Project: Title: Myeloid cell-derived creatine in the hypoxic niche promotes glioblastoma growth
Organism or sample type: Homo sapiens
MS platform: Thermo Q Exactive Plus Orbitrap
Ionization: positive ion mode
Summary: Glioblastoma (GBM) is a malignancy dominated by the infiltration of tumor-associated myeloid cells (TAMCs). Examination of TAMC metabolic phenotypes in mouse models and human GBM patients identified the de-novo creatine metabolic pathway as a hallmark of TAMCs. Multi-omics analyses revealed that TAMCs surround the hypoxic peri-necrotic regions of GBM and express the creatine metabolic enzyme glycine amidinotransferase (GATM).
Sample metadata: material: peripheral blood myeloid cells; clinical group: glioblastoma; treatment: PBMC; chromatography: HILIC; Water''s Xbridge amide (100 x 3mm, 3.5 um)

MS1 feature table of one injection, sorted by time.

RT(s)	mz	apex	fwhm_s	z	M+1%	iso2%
488	170.1174	5.1e4	28	-	-	-
488	147.1127	4.8e4	72	-	-	-
488	245.1150	4.7e4	28	-	-	-
488	183.0614	4.4e4	72	-	-	-
488	156.1383	4.2e4	16	-	-	-
488	196.8779	3.8e4	22	-	-	-
488	139.9146	3.8e4	76	-	-	-
488	140.0817	3.7e4	20	-	-	-
488	259.0601	3.7e4	52	-	-	-
488	179.0637	3.4e4	16	-	-	-
488	274.2376	3.4e4	26	-	-	-
488	126.0661	3.2e4	56	-	-	-
488	170.0922	3.1e4	66	-	-	-
488	168.0767	3.1e4	80	-	-	-
488	302.7452	3.0e4	54	-	-	-
488	147.9979	2.6e4	36	-	-	-
488	182.0924	2.6e4	28	-	-	-
488	178.9248	2.6e4	24	-	-	-
488	180.1016	2.3e4	20	-	-	-
488	137.1073	2.2e4	20	-	-	-
488	170.0811	1.9e4	38	-	-	-
490	177.1363	7.3e4	10	-	-	-
490	171.1127	3.9e4	62	-	-	-
490	187.1076	3.2e4	12	-	-	-
490	438.6306	2.1e4	48	-	-	-
490	230.2476	1.9e4	22	-	-	-
490	207.0781	1.9e4	18	-	-	-
490	337.1421	1.9e4	46	-	-	-
490	98.0713	1.9e4	30	-	-	-
492	340.2226	5.5e4	8	-	-	-
492	171.0763	3.3e4	36	-	-	-
492	210.8467	2.6e4	16	-	-	-
492	310.8771	1.7e4	10	-	-	-
494	60.0640	7.1e4	26	-	-	-
494	138.9194	5.4e4	52	-	-	-
494	365.1568	4.3e4	42	-	-	-
494	62.9819	3.1e4	54	-	-	-
494	452.6071	2.2e4	20	-	-	-
494	453.2090	1.9e4	12	-	-	-
496	166.0515	4.3e4	16	-	-	-
